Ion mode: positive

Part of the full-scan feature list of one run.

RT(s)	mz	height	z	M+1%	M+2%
476	1187.706	1.2e1	-	-	-
476	505.293	3.9e1	-	-	-
477	513.289	5.3e1	-	-	-
477	641.248	3.7e1	-	-	-
477	117.963	1.1e1	-	-	-
477	547.299	4.9e1	-	-	-
477	529.284	3.2e1	-	-	-
477	312.130	2.9e1	-	-	-
477	110.021	2.8e1	-	-	-
477	566.320	2.1e1	-	-	-
477	1223.598	1.9e1	-	-	-
477	185.984	1.7e1	-	-	-
478	637.246	2.9e1	-	-	-
478	583.321	2.9e1	-	-	-
478	114.974	1.4e1	-	-	-
479	241.891	2.7e1	-	-	-
480	111.525	1.3e1	-	-	-
480	130.008	1.0e1	-	-	-
480	102.095	1.8e1	-	-	-
483	111.986	2.4e1	-	-	-
483	114.077	1.1e1	-	-	-
484	549.313	4.1e1	-	-	-
484	186.960	3.9e1	-	-	-
484	112.520	1.0e1	-	-	-
484	557.173	3.8e1	-	-	-
484	679.286	2.0e1	-	-	-
484	143.961	2.0e1	-	-	-
484	257.233	1.7e1	-	-	-
484	140.998	9.1e0	-	-	-
485	301.258	3.8e1	-	-	-
485	201.014	2.4e1	-	-	-
486	145.940	1.0e1	-	-	-
486	130.970	5.7e1	-	-	-
487	114.966	9.1e0	-	-	-
487	143.964	1.4e1	-	-	-
488	149.028	2.7e1	-	-	-
488	111.520	1.0e1	-	-	-
488	128.956	4.9e1	-	-	-
488	115.970	2.1e1	-	-	-
490	111.985	2.7e1	-	-	-
